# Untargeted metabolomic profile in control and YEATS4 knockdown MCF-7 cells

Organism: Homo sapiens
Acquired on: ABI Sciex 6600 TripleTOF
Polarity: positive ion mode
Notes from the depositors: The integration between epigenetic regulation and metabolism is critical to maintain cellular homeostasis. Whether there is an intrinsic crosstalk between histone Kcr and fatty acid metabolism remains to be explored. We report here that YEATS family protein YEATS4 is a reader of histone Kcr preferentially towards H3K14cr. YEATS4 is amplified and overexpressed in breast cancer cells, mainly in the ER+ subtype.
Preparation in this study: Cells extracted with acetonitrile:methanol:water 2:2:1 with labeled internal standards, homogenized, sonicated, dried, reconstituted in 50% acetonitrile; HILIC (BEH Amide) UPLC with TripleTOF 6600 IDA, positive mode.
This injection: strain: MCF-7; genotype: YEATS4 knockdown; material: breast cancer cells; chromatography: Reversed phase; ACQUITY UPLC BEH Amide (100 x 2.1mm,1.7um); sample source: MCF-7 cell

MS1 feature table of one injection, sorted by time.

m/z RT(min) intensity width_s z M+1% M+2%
433.350 0.23 9.0e3 1 - - -
275.174 0.23 3.5e3 1 - - -
668.102 0.34 1.6e3 2 1 58 -
473.975 0.36 6.7e3 3 1 4 -
491.311 0.36 4.6e3 3 - - -
319.327 0.41 1.2e4 2 1 21 -
336.357 0.41 9.0e3 4 - - -
495.344 0.41 4.3e3 2 - - -
537.238 0.41 3.5e3 6 - - -
416.324 0.41 2.5e3 2 - - -
333.345 0.41 2.3e3 2 - - -
84.054 0.41 2.2e3 6 - - -
251.020 0.42 1.4e4 6 - - -
216.007 0.42 1.1e4 2 - - -
265.038 0.42 9.9e3 6 - - -
408.422 0.42 4.8e3 2 - - -
74.069 0.42 3.6e3 6 - - -
452.151 0.42 3.2e3 3 - - -
394.405 0.42 2.6e3 2 - - -
421.278 0.42 2.0e3 2 - - -
380.388 0.43 9.7e3 2 - - -
460.356 0.43 5.8e3 2 - - -
452.456 0.43 4.5e3 2 - - -
259.976 0.43 1.6e3 3 - - -
373.135 0.45 1.4e4 4 - - -
369.129 0.45 1.3e4 2 - - -
430.072 0.45 1.3e4 3 - - -
123.070 0.45 1.3e4 6 - - -
424.421 0.45 1.1e4 3 1 23 -
367.386 0.45 8.2e3 3 1 29 -
335.234 0.45 4.5e3 3 - - -
438.438 0.45 2.5e3 3 - - -
88.086 0.45 2.2e3 6 - - -
208.196 0.45 2.0e3 6 - - -
310.243 0.46 2.9e3 6 1 20 -
371.366 0.46 2.2e3 6 - - -
468.454 0.47 8.1e3 4 - - -
610.267 0.47 4.6e3 6 1 53 40
538.237 0.47 2.4e3 6 1 34 17
474.021 0.47 2.4e3 6 - - -
83.020 0.47 2.2e3 6 - - -
684.297 0.47 1.9e3 6 - - -
680.576 0.48 1.4e4 2 1 40 -
1194.989 0.48 8.6e3 2 - - -
249.013 0.48 6.9e3 3 - - -
607.474 0.48 3.9e3 2 - - -
647.548 0.48 3.2e3 3 1 49 -
540.520 0.48 1.9e3 3 - - -
447.406 0.49 8.9e3 3 - - -
419.373 0.49 1.8e3 5 - - -
447.277 0.54 1.3e4 2 - - -
511.334 0.54 1.2e4 4 - - -
661.556 0.54 8.7e3 3 - - -
275.184 0.54 8.1e3 2 - - -
292.215 0.54 7.2e3 4 - - -
198.193 0.54 3.7e3 3 - - -
191.149 0.54 2.4e3 3 - - -
602.204 0.55 1.5e4 2 - - -
352.332 0.55 1.4e4 3 - - -
155.111 0.55 1.3e4 2 - - -
463.345 0.55 1.2e4 4 1 33 -
109.104 0.55 1.2e4 3 - - -
402.360 0.55 1.1e4 3 - - -
245.235 0.55 8.1e3 4 - - -
417.355 0.55 7.8e3 3 1 35 -
354.350 0.55 7.7e3 3 - - -
247.251 0.55 7.4e3 3 - - -
217.116 0.55 6.2e3 3 - - -
142.128 0.55 5.7e3 3 - - -
182.159 0.55 4.7e3 2 - - -
107.089 0.55 4.4e3 3 - - -
293.197 0.55 3.2e3 4 - - -
117.073 0.55 3.0e3 3 - - -
133.106 0.55 2.9e3 2 - - -
505.431 0.55 2.6e3 4 - - -
165.171 0.55 2.0e3 4 - - -
149.136 0.55 2.0e3 5 - - -
163.154 0.55 2.0e3 3 - - -
240.242 0.55 1.6e3 3 - - -
128.111 0.55 1.6e3 4 - - -
278.258 0.56 9.9e3 5 - - -
314.318 0.56 4.6e3 3 - - -
684.232 0.56 3.2e3 14 1 62 -
416.343 0.56 2.9e3 5 - - -
156.144 0.56 2.9e3 4 - - -
612.207 0.56 2.5e3 85 - - -
241.011 0.56 2.1e3 4 - - -
195.130 0.56 2.0e3 4 - - -
427.376 0.56 2.0e3 4 - - -
440.375 0.56 2.0e3 5 - - -
272.978 0.56 1.6e3 4 - - -
365.335 0.56 1.6e3 4 - - -
403.370 0.56 1.6e3 5 - - -
424.379 0.57 1.4e4 4 - - -
294.254 0.57 1.2e4 3 1 16 -
273.101 0.57 1.0e4 3 - - -
268.274 0.57 7.4e3 3 - - -
425.394 0.57 5.3e3 5 - - -
324.301 0.57 5.0e3 3 - - -
537.187 0.57 4.3e3 97 1 55 37
